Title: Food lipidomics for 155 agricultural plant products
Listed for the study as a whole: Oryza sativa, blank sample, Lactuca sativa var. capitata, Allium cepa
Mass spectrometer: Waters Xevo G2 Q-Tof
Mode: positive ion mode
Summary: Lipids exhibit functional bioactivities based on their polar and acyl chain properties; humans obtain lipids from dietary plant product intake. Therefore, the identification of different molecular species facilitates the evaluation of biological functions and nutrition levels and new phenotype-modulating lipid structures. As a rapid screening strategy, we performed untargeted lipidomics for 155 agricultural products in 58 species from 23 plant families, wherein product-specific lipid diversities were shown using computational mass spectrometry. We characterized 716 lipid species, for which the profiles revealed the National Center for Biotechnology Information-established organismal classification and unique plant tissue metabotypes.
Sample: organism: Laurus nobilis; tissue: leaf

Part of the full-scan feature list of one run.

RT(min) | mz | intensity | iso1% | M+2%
4.68 | 721.6167 | 5.1e2 | - | -
4.68 | 790.6065 | 4.9e2 | - | -
4.68 | 832.7158 | 4.7e2 | - | -
4.71 | 612.5508 | 1.5e3 | - | -
4.71 | 151.0764 | 1.5e3 | - | -
4.71 | 842.5804 | 8.6e2 | - | -
4.71 | 339.3040 | 6.8e2 | - | -
4.71 | 271.2396 | 6.5e2 | - | -
4.71 | 257.2256 | 4.9e2 | - | -
4.74 | 774.5982 | 2.6e3 | - | -
4.74 | 629.5570 | 2.2e3 | - | -
4.74 | 885.5464 | 2.1e3 | - | -
4.74 | 495.4725 | 1.3e3 | - | -
4.74 | 780.5322 | 1.2e3 | - | -
4.74 | 823.6654 | 8.7e2 | - | -
4.74 | 752.6283 | 7.7e2 | - | -
4.74 | 190.9542 | 6.5e2 | - | -
4.74 | 531.4148 | 5.7e2 | - | -
4.74 | 824.6796 | 5.2e2 | - | -
4.74 | 857.7236 | 4.4e2 | - | -
4.77 | 746.5986 | 9.3e2 | - | -
4.77 | 886.5335 | 7.4e2 | - | -
4.77 | 682.5995 | 7.2e2 | - | -
4.77 | 111.0931 | 4.6e2 | - | -
4.80 | 367.2837 | 2.5e3 | - | -
4.80 | 763.6674 | 1.3e3 | - | -
4.80 | 764.6687 | 1.0e3 | - | -
4.80 | 597.4986 | 9.9e2 | - | -
4.80 | 745.6507 | 6.4e2 | - | -
4.80 | 713.4936 | 5.0e2 | - | -
4.80 | 599.5068 | 4.2e2 | - | -
4.83 | 839.6360 | 1.4e3 | - | -
4.83 | 597.4736 | 1.2e3 | - | -
4.83 | 766.5975 | 7.5e2 | - | -
4.83 | 783.5625 | 6.7e2 | - | -
4.83 | 805.5767 | 5.7e2 | - | -
4.87 | 391.2831 | 1.6e3 | - | -
4.87 | 512.5383 | 1.3e3 | - | -
4.87 | 828.6435 | 4.7e2 | - | -
4.89 | 716.5148 | 8.6e2 | - | -
4.89 | 600.5086 | 5.6e2 | - | -
4.89 | 889.4937 | 4.0e2 | - | -
4.91 | 451.3529 | 2.3e3 | 34 | -
4.91 | 612.1801 | 2.0e3 | - | -
4.91 | 751.6257 | 1.6e3 | - | -
4.91 | 445.3712 | 1.4e3 | - | -
4.91 | 782.5531 | 9.1e2 | - | -
4.91 | 475.4280 | 6.2e2 | - | -
4.91 | 781.5528 | 4.3e2 | - | -
4.91 | 233.1562 | 4.0e2 | - | -
4.93 | 890.5103 | 1.3e3 | - | -
4.93 | 391.2903 | 9.2e2 | - | -
4.93 | 170.1297 | 8.2e2 | - | -
4.93 | 904.5541 | 7.7e2 | - | -
4.93 | 854.6697 | 7.4e2 | - | -
4.93 | 619.5413 | 6.9e2 | - | -
4.93 | 171.1511 | 5.6e2 | - | -
4.95 | 621.5180 | 2.5e3 | - | -
4.95 | 506.4511 | 1.7e3 | - | -
4.95 | 856.5985 | 1.0e3 | - | -
4.95 | 827.6993 | 9.0e2 | - | -
4.95 | 203.1790 | 6.6e2 | - | -
4.95 | 577.5091 | 5.4e2 | - | -
4.95 | 813.6782 | 5.3e2 | - | -
4.95 | 842.6374 | 3.8e2 | - | -
4.95 | 891.5197 | 2.4e3 | 51 | 47
4.95 | 483.5076 | 1.8e3 | 27 | -
4.95 | 763.5979 | 1.6e3 | - | -
4.95 | 789.6140 | 1.5e3 | - | -
4.95 | 692.5162 | 1.4e3 | - | -
4.95 | 844.5980 | 1.3e3 | - | -
4.95 | 825.6786 | 1.2e3 | - | -
4.95 | 890.5242 | 1.1e3 | - | -
4.95 | 584.5208 | 1.0e3 | 61 | -
4.95 | 575.5064 | 9.4e2 | - | -
4.95 | 839.7363 | 9.2e2 | - | -
4.95 | 783.6242 | 7.3e2 | - | -
4.95 | 815.6328 | 7.2e2 | - | -
4.95 | 695.4532 | 7.0e2 | - | -
4.95 | 673.4913 | 4.6e2 | - | -
4.95 | 392.2876 | 4.5e2 | - | -
4.95 | 661.5576 | 4.3e2 | - | -
4.95 | 529.4012 | 4.3e2 | - | -
4.96 | 766.6202 | 1.4e3 | - | -
4.96 | 610.1913 | 1.4e3 | - | -
4.96 | 691.4986 | 1.2e3 | - | -
4.96 | 827.6862 | 1.1e3 | - | -
4.96 | 188.9589 | 8.6e2 | - | -
4.96 | 149.0235 | 8.4e2 | - | -
4.96 | 887.5708 | 7.7e2 | - | -
4.96 | 780.6427 | 7.7e2 | - | -
4.96 | 802.6602 | 7.5e2 | - | -
4.96 | 611.5485 | 6.7e2 | - | -
4.96 | 219.1759 | 6.5e2 | - | -
4.96 | 905.5171 | 5.9e2 | - | -
4.96 | 844.6951 | 5.1e2 | - | -
4.96 | 171.1470 | 4.8e2 | - | -
4.96 | 696.4672 | 4.4e2 | - | -
4.97 | 634.5796 | 1.1e3 | - | -
4.97 | 786.6796 | 1.1e3 | - | -
4.97 | 640.5849 | 6.8e2 | - | -
4.97 | 857.6076 | 6.7e2 | - | -
4.97 | 824.6924 | 6.1e2 | - | -
4.97 | 812.6977 | 5.6e2 | - | -
4.97 | 569.4345 | 5.6e2 | - | -
4.97 | 693.4393 | 4.6e2 | - | -
4.97 | 125.1070 | 4.0e2 | - | -
4.97 | 782.6419 | 2.0e3 | - | -
4.97 | 780.6132 | 1.3e3 | - | -
4.97 | 449.4625 | 1.1e3 | - | -
4.97 | 845.5921 | 8.1e2 | - | -
4.97 | 889.5101 | 7.2e2 | - | -
4.97 | 839.6611 | 7.0e2 | - | -
4.97 | 1084.7252 | 5.4e2 | - | -
4.97 | 780.5312 | 5.2e2 | - | -
4.98 | 800.6184 | 1.1e3 | - | -
4.98 | 787.5960 | 9.3e2 | - | -
4.98 | 482.5001 | 8.8e2 | - | -
4.98 | 671.4561 | 6.8e2 | - | -
4.98 | 695.4570 | 5.5e2 | - | -
4.98 | 489.4234 | 5.4e2 | - | -
4.98 | 751.6500 | 4.8e2 | - | -
4.98 | 451.4889 | 4.6e2 | - | -
4.99 | 788.6197 | 2.3e3 | - | -
4.99 | 431.3771 | 8.2e2 | - | -
4.99 | 803.5837 | 4.5e2 | - | -
5.00 | 910.5314 | 9.8e2 | - | -
5.00 | 816.6387 | 9.6e2 | - | -
5.00 | 664.5841 | 9.2e2 | - | -
5.00 | 717.5286 | 3.9e2 | - | -
5.01 | 790.6302 | 6.7e2 | - | -
5.01 | 169.1319 | 4.4e2 | - | -
5.01 | 691.5065 | 1.3e3 | - | -
5.01 | 785.5637 | 6.1e2 | - | -
5.01 | 573.4717 | 5.1e2 | - | -
5.01 | 764.6605 | 4.0e2 | - | -
5.03 | 837.5242 | 1.2e3 | - | -
5.03 | 689.4884 | 1.1e3 | - | -
5.03 | 463.4812 | 6.7e2 | - | -
5.03 | 782.5567 | 6.1e2 | - | -
5.03 | 753.6052 | 4.5e2 | - | -
5.03 | 694.4769 | 4.0e2 | - | -
5.05 | 800.6515 | 1.8e3 | - | -
5.05 | 776.6830 | 1.0e3 | - | -
5.05 | 712.4820 | 8.8e2 | - | -
5.05 | 759.5130 | 8.1e2 | - | -
5.05 | 839.5480 | 7.2e2 | - | -
5.05 | 818.6864 | 6.6e2 | - | -
5.08 | 733.6569 | 2.2e3 | - | -
5.08 | 909.5273 | 2.2e3 | - | -
5.08 | 695.5994 | 1.1e3 | - | -
5.08 | 903.5635 | 8.3e2 | - | -
5.08 | 681.5786 | 7.4e2 | - | -
5.08 | 904.5539 | 7.2e2 | - | -
5.08 | 710.4724 | 5.8e2 | - | -
5.11 | 688.4924 | 2.3e3 | - | -
5.11 | 149.1332 | 1.4e3 | - | -
5.11 | 479.4770 | 1.2e3 | - | -
5.11 | 765.6026 | 1.1e3 | - | -
5.11 | 189.1607 | 1.0e3 | - | -
5.11 | 543.4879 | 1.0e3 | - | -
5.11 | 597.5327 | 7.4e2 | - | -
5.11 | 824.5393 | 6.6e2 | - | -
5.11 | 751.6786 | 4.8e2 | - | -
5.11 | 259.2450 | 4.4e2 | - | -
5.14 | 783.6490 | 2.3e3 | - | -
5.14 | 874.5305 | 1.8e3 | - | -
5.14 | 203.1798 | 1.5e3 | - | -
5.14 | 746.6826 | 1.3e3 | - | -
5.14 | 217.1929 | 1.2e3 | - | -
5.14 | 271.2409 | 8.9e2 | - | -
5.14 | 190.9573 | 7.9e2 | - | -
5.14 | 327.3031 | 7.0e2 | - | -
5.14 | 161.1327 | 5.6e2 | - | -
5.17 | 619.5334 | 1.2e3 | 26 | -
5.17 | 339.2955 | 1.2e3 | - | -
5.17 | 751.6627 | 9.9e2 | - | -
5.17 | 814.6408 | 8.9e2 | 48 | -
5.17 | 858.6281 | 5.7e2 | - | -
5.17 | 823.5544 | 4.5e2 | - | -
5.20 | 601.5214 | 2.1e3 | - | -
5.20 | 654.5961 | 1.4e3 | - | -
5.22 | 895.7546 | 1.3e3 | - | -
5.22 | 1566.0239 | 8.0e2 | - | -
5.22 | 893.9933 | 7.5e2 | - | -
5.22 | 897.2078 | 3.9e2 | - | -
5.23 | 893.7808 | 1.1e3 | - | -
5.25 | 894.6925 | 2.4e3 | - | -
5.25 | 1339.8023 | 1.2e3 | 184 | -
5.25 | 896.1776 | 7.6e2 | - | -
5.25 | 134.0614 | 4.4e2 | - | -
5.26 | 894.2490 | 1.0e3 | - | -
5.26 | 925.5168 | 8.7e2 | - | -
5.28 | 570.4392 | 2.7e3 | 48 | -
5.28 | 951.5883 | 2.1e3 | 77 | 47
5.28 | 571.4378 | 1.1e3 | - | -
5.28 | 367.2866 | 6.1e2 | - | -
5.28 | 926.5373 | 5.9e2 | - | -
5.28 | 700.6263 | 3.7e2 | - | -
5.30 | 682.6298 | 2.5e3 | 30 | -
